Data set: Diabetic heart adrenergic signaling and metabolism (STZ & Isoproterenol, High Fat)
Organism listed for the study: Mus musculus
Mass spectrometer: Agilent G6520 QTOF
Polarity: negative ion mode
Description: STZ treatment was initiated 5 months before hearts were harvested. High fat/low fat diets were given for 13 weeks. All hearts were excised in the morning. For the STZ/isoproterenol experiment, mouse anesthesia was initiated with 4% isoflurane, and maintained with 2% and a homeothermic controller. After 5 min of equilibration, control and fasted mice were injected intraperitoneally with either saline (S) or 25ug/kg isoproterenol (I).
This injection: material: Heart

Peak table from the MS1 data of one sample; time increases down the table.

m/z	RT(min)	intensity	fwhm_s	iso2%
711.355	26.68	1.6e3	19	-
404.235	26.68	1.3e3	63	-
885.427	26.68	1.0e3	20	-
270.901	26.68	1.0e3	12	-
905.433	26.68	1.0e3	17	-
845.403	26.68	9.8e2	14	-
486.255	26.68	9.6e2	15	-
829.403	26.68	9.2e2	18	-
869.421	26.68	7.3e2	5	-
610.342	26.68	7.3e2	9	-
405.012	26.70	1.3e3	4	-
849.416	26.70	1.3e3	15	-
505.277	26.70	1.1e3	39	-
365.227	26.70	1.0e3	21	-
457.293	26.70	1.0e3	24	-
676.369	26.70	9.3e2	8	-
593.339	26.70	9.1e2	5	-
436.285	26.70	7.3e2	11	-
250.985	26.70	7.3e2	11	-
692.360	26.70	7.2e2	12	-
249.039	26.72	1.4e3	9	-
347.213	26.72	1.2e3	40	-
574.316	26.72	1.0e3	26	-
563.351	26.72	9.7e2	31	-
662.366	26.72	9.0e2	12	-
833.389	26.72	8.9e2	17	-
329.028	26.72	8.5e2	5	-
253.021	26.72	8.2e2	5	-
682.364	26.72	8.0e2	6	-
347.095	26.72	7.2e2	9	-
414.249	26.72	7.0e2	7	-
485.270	26.72	6.8e2	17	-
369.120	26.73	1.4e3	10	-
565.324	26.73	1.2e3	11	-
938.995	26.73	9.9e2	130	-
474.276	26.73	9.3e2	12	-
195.023	26.73	8.5e2	6	-
903.429	26.73	8.3e2	14	-
404.015	26.73	7.7e2	10	-
694.338	26.73	7.4e2	8	-
445.283	26.75	1.4e3	9	-
444.245	26.75	1.3e3	47	-
767.367	26.75	1.0e3	9	-
546.320	26.75	8.8e2	15	-
311.035	26.75	7.8e2	8	-
626.350	26.75	7.6e2	15	-
493.293	26.75	7.0e2	13	-
551.350	26.75	6.9e2	16	-
405.018	26.77	1.3e3	9	-
491.276	26.77	1.3e3	32	-
419.259	26.77	1.2e3	8	-
349.077	26.77	1.2e3	6	-
548.301	26.77	9.6e2	14	-
349.026	26.77	9.2e2	6	-
564.121	26.77	9.2e2	9	-
681.353	26.77	9.1e2	11	-
532.310	26.77	7.5e2	13	-
479.273	26.77	7.5e2	26	-
339.034	26.78	1.4e3	14	-
393.032	26.78	1.3e3	7	-
453.000	26.78	1.1e3	11	-
329.033	26.78	8.7e2	8	-
217.104	26.78	7.0e2	25	-
429.009	26.80	1.5e3	13	-
448.276	26.80	1.5e3	31	-
278.156	26.80	1.2e3	33	-
447.020	26.80	1.2e3	9	-
530.316	26.80	1.1e3	27	-
636.352	26.80	1.1e3	8	-
406.250	26.80	1.0e3	18	-
255.089	26.80	7.9e2	5	-
766.376	26.80	7.9e2	7	-
235.925	26.80	7.3e2	31	-
721.368	26.80	7.2e2	7	-
565.118	26.82	1.4e3	7	-
445.274	26.82	1.1e3	5	-
529.290	26.82	1.0e3	31	-
678.219	26.82	1.0e3	6	-
330.921	26.82	1.0e3	11	-
682.345	26.82	7.1e2	11	-
304.171	26.83	1.0e3	36	-
117.039	26.83	9.7e2	6	-
430.999	26.83	8.4e2	5	-
491.281	26.85	1.1e3	10	-
504.301	26.85	8.1e2	11	-
380.979	26.85	7.9e2	7	-
464.290	26.85	7.3e2	28	-
639.341	26.85	7.3e2	7	-
533.332	26.85	7.0e2	8	-
209.936	26.86	1.3e3	68	-
275.109	26.86	1.2e3	22	-
177.043	26.86	1.1e3	45	-
380.908	26.86	8.6e2	37	-
249.035	26.88	1.5e3	30	-
239.060	26.88	9.1e2	8	-
223.032	26.88	7.3e2	6	-
318.150	26.90	1.1e3	55	-
290.910	26.90	9.8e2	17	-
765.374	26.90	9.0e2	6	-
230.919	26.90	9.0e2	85	-
338.895	26.90	8.6e2	11	-
683.351	26.90	7.9e2	13	-
593.349	26.90	7.6e2	10	-
365.890	26.90	7.2e2	9	-
195.910	26.91	1.4e3	34	-
209.939	26.91	1.1e3	9	-
440.877	26.91	9.3e2	22	-
311.907	26.91	9.3e2	10	-
338.899	26.91	9.3e2	60	-
419.274	26.93	1.1e3	9	-
637.346	26.93	1.0e3	11	-
531.294	26.93	8.8e2	8	-
318.890	26.93	7.9e2	12	-
120.041	26.93	7.3e2	15	-
111.003	26.95	9.0e2	26	-
603.337	26.96	7.6e2	17	-
791.400	26.96	7.4e2	7	-
321.077	26.98	1.1e3	16	-
828.991	26.98	1.1e3	336	-
636.358	26.98	7.4e2	21	-
477.286	27.00	9.9e2	8	-
297.826	27.00	9.8e2	27	-
358.885	27.00	7.6e2	39	-
339.033	27.01	9.3e2	6	-
273.889	27.01	8.2e2	17	-
313.909	27.01	7.5e2	14	-
318.887	27.03	9.5e2	57	-
185.156	27.05	9.6e2	11	-
297.822	27.05	9.5e2	9	-
513.298	27.05	7.8e2	38	-
270.898	27.05	7.1e2	10	-
1010.006	27.05	6.9e2	74	-
486.259	27.05	6.8e2	14	-
477.283	27.06	9.8e2	8	-
513.287	27.06	8.9e2	10	-
274.057	27.06	8.6e2	7	-
543.300	27.06	8.2e2	8	-
709.351	27.06	7.8e2	9	-
276.932	27.06	7.5e2	30	-
275.108	27.10	1.4e3	14	-
448.277	27.10	1.0e3	42	-
565.330	27.10	7.6e2	13	-
473.289	27.11	1.3e3	40	-
504.301	27.11	7.5e2	12	-
699.378	27.13	1.0e3	15	-
174.061	27.15	1.5e3	142	-
249.038	27.16	1.3e3	15	-
591.344	27.16	1.0e3	9	-
419.256	27.16	9.4e2	15	-
681.354	27.16	6.9e2	8	-
120.036	27.18	7.5e2	18	-
155.949	27.20	1.4e3	50	-
385.068	27.20	9.6e2	13	-
523.104	27.20	9.6e2	27	-
517.278	27.20	8.3e2	9	-
274.055	27.21	8.4e2	126	-
396.869	27.23	1.4e3	23	-
213.188	27.23	1.1e3	10	-
474.283	27.23	7.2e2	9	-
517.146	27.23	7.1e2	8	-
327.029	27.25	1.1e3	23	-
345.091	27.25	9.1e2	13	-
297.825	27.25	8.8e2	42	-
192.072	27.25	8.3e2	103	-
472.260	27.25	7.7e2	15	-
671.347	27.25	7.0e2	11	-
299.823	27.25	6.9e2	52	-
311.173	27.26	9.1e2	10	-
530.967	27.28	1.4e3	5	-
365.226	27.28	8.2e2	28	-
531.292	27.28	7.7e2	17	-
463.282	27.30	1.3e3	7	-
274.883	27.30	1.1e3	4	-
637.354	27.30	7.7e2	8	-
293.179	27.31	9.3e2	7	-
594.967	27.31	8.7e2	11	-
297.822	27.33	7.8e2	9	-
223.031	27.33	7.7e2	19	-
565.323	27.33	7.7e2	10	-
195.908	27.36	1.3e3	26	-
297.154	27.36	1.3e3	12	-
459.304	27.36	1.1e3	26	-
332.918	27.36	7.3e2	22	-
579.081	27.38	1.5e3	22	57
569.100	27.38	1.2e3	18	-
591.339	27.38	9.2e2	54	-
278.153	27.38	7.6e2	18	-
463.121	27.40	1.4e3	23	-
545.105	27.40	1.4e3	23	-
311.115	27.40	1.3e3	20	-
259.925	27.40	1.3e3	36	-
463.286	27.40	1.2e3	20	-
587.111	27.40	9.9e2	16	-
515.289	27.40	9.6e2	20	-
539.146	27.40	9.1e2	17	-
444.975	27.40	8.8e2	41	-
529.294	27.40	7.6e2	30	-
644.962	27.40	7.0e2	10	-
339.035	27.40	6.8e2	64	-
515.280	27.41	8.9e2	14	-
